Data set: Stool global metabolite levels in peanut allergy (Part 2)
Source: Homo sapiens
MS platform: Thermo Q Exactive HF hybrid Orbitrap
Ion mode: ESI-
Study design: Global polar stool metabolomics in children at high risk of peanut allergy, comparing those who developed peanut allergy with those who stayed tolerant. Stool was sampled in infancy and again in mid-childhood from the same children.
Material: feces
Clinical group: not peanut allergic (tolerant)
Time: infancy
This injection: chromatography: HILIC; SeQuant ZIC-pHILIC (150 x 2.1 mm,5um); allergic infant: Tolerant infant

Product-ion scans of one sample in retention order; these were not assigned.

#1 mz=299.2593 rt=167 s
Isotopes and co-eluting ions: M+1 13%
(185.0078;1)
(299.2597;100)

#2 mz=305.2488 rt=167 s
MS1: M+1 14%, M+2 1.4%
(96.9586;1)
(305.2492;100)

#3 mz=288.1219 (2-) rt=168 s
(79.9564;3)
(96.9592;40)
(288.1225;100)
(479.2868;2)

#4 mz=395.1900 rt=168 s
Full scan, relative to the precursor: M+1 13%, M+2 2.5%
(79.9564;4)
(96.9592;70)
(395.1906;100)

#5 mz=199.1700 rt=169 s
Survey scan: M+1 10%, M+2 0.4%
(199.1702;100)

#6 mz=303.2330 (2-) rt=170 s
(59.0127;2)
(79.9563;8)
(96.9591;44)
(245.0675;9)
(259.2435;10)
(303.2334;100)

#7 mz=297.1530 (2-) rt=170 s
(79.9563;5)
(96.9592;13)
(119.0494;8)
(183.0118;47)
(185.1181;6)
(197.0276;3)
(297.1555;100)

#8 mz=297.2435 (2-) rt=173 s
(79.9564;6)
(96.9591;18)
(98.9547;2)
(119.0494;5)
(183.0117;33)
(185.1180;10)
(197.0283;2)
(297.2437;100)

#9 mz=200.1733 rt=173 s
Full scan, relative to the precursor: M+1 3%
(200.1736;100)

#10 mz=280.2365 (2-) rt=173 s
(79.9564;4)
(96.9591;24)
(280.2368;100)
(300.3283;2)

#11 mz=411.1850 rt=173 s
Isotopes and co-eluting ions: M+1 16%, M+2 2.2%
(79.9563;5)
(96.9591;79)
(411.1854;100)

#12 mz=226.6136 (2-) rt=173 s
(79.9563;2)
(96.9591;28)
(98.9549;2)
(226.6140;100)
(312.1349;1)
(356.2680;4)

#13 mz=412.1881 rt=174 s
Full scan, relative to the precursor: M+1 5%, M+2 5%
(79.9563;5)
(96.9592;70)
(412.1886;100)

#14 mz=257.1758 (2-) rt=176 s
(81.0336;21)
(83.0492;100)
(127.0394;6)
(145.0499;4)
(257.1761;15)

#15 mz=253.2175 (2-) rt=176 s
(82.7074;1)
(96.9590;4)
(132.9060;1)
(219.7041;1)
(253.2176;100)

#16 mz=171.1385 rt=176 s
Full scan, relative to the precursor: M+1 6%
(171.1386;100)

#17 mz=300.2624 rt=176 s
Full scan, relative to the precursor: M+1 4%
(79.9561;1)
(96.9592;2)
(300.2631;100)

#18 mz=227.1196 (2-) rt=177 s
(79.9563;2)
(96.9591;20)
(98.9550;8)
(98.9628;1)
(227.1186;100)
(300.3775;1)
(313.1485;1)
(355.2648;2)
(357.2765;2)

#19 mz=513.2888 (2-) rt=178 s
(79.9564;8)
(96.9591;65)
(513.2910;100)

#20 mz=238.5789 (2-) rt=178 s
(79.9562;4)
(96.9591;63)
(98.9549;3)
(238.5793;100)
(380.1987;6)

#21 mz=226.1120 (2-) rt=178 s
(79.9563;2)
(96.9591;28)
(226.1123;100)
(311.1328;1)
(355.2651;5)

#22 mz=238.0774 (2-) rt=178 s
(79.9563;3)
(96.9591;57)
(238.0777;100)
(379.1954;6)

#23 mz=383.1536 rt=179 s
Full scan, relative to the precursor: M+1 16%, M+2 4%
(79.9563;7)
(80.9642;3)
(96.9591;56)
(383.1540;100)

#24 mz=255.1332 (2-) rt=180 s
(79.9564;3)
(95.9516;2)
(96.9591;28)
(205.0886;11)
(255.1339;100)

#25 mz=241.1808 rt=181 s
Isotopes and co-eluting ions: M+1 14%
(59.0126;4)
(79.9561;4)
(96.9589;7)
(97.9999;31)
(99.0075;2)
(141.1277;43)
(165.1282;6)
(209.1182;26)
(241.1810;100)

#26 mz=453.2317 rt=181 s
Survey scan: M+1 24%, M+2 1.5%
(79.9563;5)
(96.9592;69)
(453.2326;100)

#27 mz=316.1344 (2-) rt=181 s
(79.9563;8)
(95.9512;4)
(96.9591;18)
(301.1125;1)
(316.1356;100)

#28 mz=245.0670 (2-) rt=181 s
(79.9563;17)
(80.9642;6)
(96.9591;56)
(245.0673;100)
(393.1749;11)

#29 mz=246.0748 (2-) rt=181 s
(79.9563;9)
(80.9641;2)
(96.9591;41)
(98.9549;2)
(246.0750;100)
(395.1907;4)

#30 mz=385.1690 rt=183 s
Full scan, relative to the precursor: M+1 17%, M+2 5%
(79.9563;5)
(96.9592;49)
(98.9549;3)
(385.1696;100)

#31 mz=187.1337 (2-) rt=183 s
(63.9614;26)
(79.9563;84)
(132.9956;4)
(141.1277;42)
(187.1337;100)

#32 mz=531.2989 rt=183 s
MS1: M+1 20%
(79.9563;7)
(96.9591;47)
(531.3007;100)

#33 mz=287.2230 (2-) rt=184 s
(59.0128;48)
(79.9565;4)
(96.9591;13)
(227.2020;10)
(269.2136;2)
(287.2237;100)

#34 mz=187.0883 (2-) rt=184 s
(63.9614;28)
(79.9563;100)
(80.9642;5)
(132.9957;6)
(141.1277;29)
(187.0901;6)

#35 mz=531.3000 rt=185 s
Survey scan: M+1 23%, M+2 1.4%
(79.9563;6)
(96.9591;46)
(531.3008;100)

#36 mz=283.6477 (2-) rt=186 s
(96.9592;7)
(97.9999;5)
(114.0552;100)
(116.0498;6)
(118.0653;9)
(199.1239;13)
(208.1341;6)
(209.1183;6)
(215.1188;10)
(225.1041;6)
(226.1454;9)
(243.1144;14)
(283.6483;100)

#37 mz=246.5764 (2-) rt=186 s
(79.9564;9)
(96.9592;57)
(98.9550;8)
(246.5769;100)
(396.1928;7)

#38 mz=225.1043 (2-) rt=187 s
(79.9563;4)
(95.9511;1)
(96.9592;35)
(225.1046;100)

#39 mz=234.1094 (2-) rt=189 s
(59.0128;2)
(79.9563;3)
(96.9592;22)
(98.9546;2)
(234.1097;100)
(327.1276;1)
(371.2578;2)
(409.2064;3)

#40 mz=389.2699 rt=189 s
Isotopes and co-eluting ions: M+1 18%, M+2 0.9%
(389.2707;100)

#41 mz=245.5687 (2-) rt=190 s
(79.9563;6)
(96.9592;100)
(165.9785;4)
(245.5689;21)
(394.1779;25)

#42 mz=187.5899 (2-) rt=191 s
(63.9614;30)
(79.9564;100)
(80.9642;16)
(81.9522;12)
(132.9957;4)
(187.5895;5)
(223.1343;4)
(224.1375;7)
(294.2167;5)

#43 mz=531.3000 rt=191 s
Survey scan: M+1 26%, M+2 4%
(79.9563;8)
(96.9591;49)
(531.3016;100)

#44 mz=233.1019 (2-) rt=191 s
(79.9564;5)
(96.9592;100)
(233.1007;69)

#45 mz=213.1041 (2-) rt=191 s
(79.9564;50)
(95.9514;60)
(96.9592;70)
(213.1048;100)
(219.0696;10)
(233.0854;7)
(273.1174;29)
(286.1243;10)
(287.1331;25)
(288.1414;7)
(300.1417;8)
(301.1482;17)
(367.1958;45)
(368.2013;7)
(382.2187;33)
(383.2229;5)

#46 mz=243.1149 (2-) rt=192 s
(79.9564;3)
(96.9591;17)
(99.0806;2)
(114.0550;2)
(243.1151;100)

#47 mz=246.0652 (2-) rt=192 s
(79.9563;11)
(96.9591;100)
(98.9549;19)
(393.1751;5)
(395.1863;15)

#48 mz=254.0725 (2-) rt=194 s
(79.9563;2)
(96.9592;52)
(254.0729;100)
(411.1858;3)

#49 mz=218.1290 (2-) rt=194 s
(98.0001;9)
(114.0552;100)
(209.1181;10)
(218.1289;70)
(227.1403;57)
(234.2241;9)
(252.1610;22)
(260.2014;9)
(278.2136;14)
(294.2085;15)
(296.2229;6)
(349.2131;8)

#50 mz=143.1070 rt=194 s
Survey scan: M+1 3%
(77.9488;1)
(82.9402;1)
(107.8901;1)
(132.9472;1)
(143.1071;100)

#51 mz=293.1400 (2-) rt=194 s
(115.0392;46)
(120.0811;21)
(122.0603;100)
(124.0760;18)
(162.0681;19)
(177.0916;33)
(231.1390;12)
(241.1350;8)
(243.1498;9)
(253.1351;23)
(255.1508;76)
(285.1262;10)
(287.1407;59)
(293.1388;59)
(374.2243;16)
(376.2406;8)
(418.2137;8)
(420.2306;11)

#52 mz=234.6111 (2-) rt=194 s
(79.9563;4)
(96.9591;23)
(98.9545;2)
(114.0550;2)
(234.6114;100)
(372.2629;3)

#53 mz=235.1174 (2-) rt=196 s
(59.0125;1)
(79.9563;7)
(95.9508;1)
(96.9591;14)
(98.9546;4)
(98.9630;1)
(114.0550;5)
(116.0492;1)
(118.0646;1)
(136.9903;1)
(165.0743;1)
(220.1470;2)
(235.1167;100)
(261.1234;1)
(268.2080;1)
(328.1924;1)
(329.1443;1)
(411.2219;1)

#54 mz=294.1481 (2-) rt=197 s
(95.0367;10)
(107.0367;6)
(120.0810;27)
(122.0603;100)
(124.0760;47)
(166.0868;7)
(243.1508;8)
(245.1667;9)
(253.1716;8)
(255.1508;68)
(257.1665;39)
(287.1407;46)
(289.1565;40)
(294.1481;78)
(376.2407;9)
(420.2297;12)
(422.2458;9)
(466.2356;7)

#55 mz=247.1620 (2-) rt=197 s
(79.9564;9)
(96.9592;92)
(98.9551;37)
(98.9630;6)
(247.1632;100)

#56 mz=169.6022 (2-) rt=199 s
(128.0709;6)
(130.0866;100)
(169.6025;12)
(184.0971;9)
(252.1600;11)
(266.1761;8)
(300.3286;9)

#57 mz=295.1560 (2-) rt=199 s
(94.0652;5)
(95.0367;14)
(96.0809;5)
(120.0810;25)
(122.0603;9)
(124.0760;69)
(164.0713;6)
(213.1039;5)
(245.1663;10)
(253.1713;8)
(256.1543;5)
(257.1665;64)
(287.1405;5)
(289.1564;47)
(295.1561;100)
(378.2545;8)
(422.2449;14)
(466.2356;10)

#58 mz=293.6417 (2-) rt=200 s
(107.0368;6)
(120.0810;22)
(122.0603;100)
(123.0633;14)
(124.0760;30)
(241.1340;6)
(243.1503;7)
(255.1507;56)
(256.1540;25)
(257.1663;16)
(287.1406;42)
(288.1443;20)
(289.1566;17)
(293.6416;21)
(375.2280;10)
(376.2398;7)
(420.2300;10)
(421.2319;6)

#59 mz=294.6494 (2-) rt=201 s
(95.0368;14)
(120.0810;36)
(122.0603;92)
(123.0632;23)
(124.0760;71)
(125.0795;12)
(245.1662;10)
(255.1508;44)
(256.1542;39)
(257.1663;48)
(258.1696;26)
(287.1407;29)
(288.1441;29)
(289.1564;42)
(290.1594;23)
(294.6497;100)
(377.2440;11)
(421.2335;14)

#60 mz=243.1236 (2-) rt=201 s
(79.9563;10)
(96.9592;66)
(99.0441;14)
(99.0806;100)
(114.0551;47)
(130.0864;20)
(190.0976;17)
(199.0876;6)
(199.1340;41)
(199.1809;15)
(234.1096;12)

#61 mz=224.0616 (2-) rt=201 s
(79.9564;4)
(96.9592;56)
(224.0620;100)
(351.1644;7)

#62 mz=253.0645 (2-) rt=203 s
(79.9563;16)
(80.9641;6)
(96.9591;27)
(253.0649;100)
(409.1698;3)

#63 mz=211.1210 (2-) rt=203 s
(79.9556;9)
(86.0602;24)
(96.9583;8)
(97.9990;12)
(114.0552;64)
(123.0437;5)
(209.1157;11)
(211.1191;95)
(213.1245;100)
(246.1841;7)
(264.1942;7)
(267.1340;6)
(280.1918;25)
(282.2052;4)
(363.2269;6)

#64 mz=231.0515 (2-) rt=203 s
(79.9563;30)
(80.9641;16)
(96.9591;44)
(231.0516;100)
(365.1438;4)
(367.1229;7)
(381.1384;4)
(382.1463;2)

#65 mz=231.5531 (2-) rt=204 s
(79.9563;33)
(80.9641;16)
(96.9591;51)
(98.9549;3)
(231.5532;100)
(366.1466;4)
(368.1260;6)
(382.1415;5)

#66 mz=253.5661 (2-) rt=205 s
(79.9564;14)
(80.9642;5)
(96.9592;27)
(253.5666;100)
(410.1734;2)

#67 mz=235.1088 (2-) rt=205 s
(79.9563;9)
(95.9511;6)
(96.9591;100)
(98.9549;8)
(329.1438;8)

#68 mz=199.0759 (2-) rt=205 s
(58.0288;8)
(72.0444;12)
(79.9563;53)
(93.0336;75)
(163.0759;15)
(199.0757;100)
(318.1841;17)

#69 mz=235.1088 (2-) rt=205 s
(79.9563;8)
(95.9514;6)
(96.9591;100)
(98.9549;7)
(329.1433;8)

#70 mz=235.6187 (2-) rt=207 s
(79.9563;1)
(95.9514;1)
(96.9591;17)
(98.9550;1)
(235.6193;100)
(330.1472;1)
(374.2785;1)

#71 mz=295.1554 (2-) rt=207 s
(94.0653;5)
(95.0367;13)
(96.0809;5)
(120.0810;26)
(122.0602;6)
(124.0759;74)
(164.0712;5)
(166.0869;4)
(243.1504;4)
(245.1662;10)
(253.1717;8)
(257.1664;65)
(287.1402;5)
(289.1562;50)
(295.1559;100)
(378.2547;8)
(422.2457;14)
(466.2352;12)

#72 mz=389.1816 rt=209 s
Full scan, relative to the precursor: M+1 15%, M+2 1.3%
(59.0128;98)
(71.0128;66)
(85.0285;4)
(87.0075;5)
(89.0234;96)
(97.9998;7)
(101.0235;42)
(113.0235;32)
(119.0341;45)
(131.0342;7)
(143.0342;18)
(149.0446;5)
(161.0450;22)
(179.0558;100)
(209.1179;9)
(227.1295;6)
(329.1617;9)
(389.1865;12)

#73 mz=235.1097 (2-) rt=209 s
(79.9563;9)
(95.9513;6)
(96.9591;100)

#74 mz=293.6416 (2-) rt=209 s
(95.0367;9)
(120.0810;33)
(122.0603;100)
(123.0628;15)
(124.0760;51)
(243.1505;12)
(255.1507;71)
(256.1542;29)
(257.1659;23)
(287.1406;51)
(288.1440;25)
(289.1563;25)
(293.6420;28)
(341.1508;10)
(375.2280;18)
(376.2389;16)
(419.2190;9)
(420.2299;17)
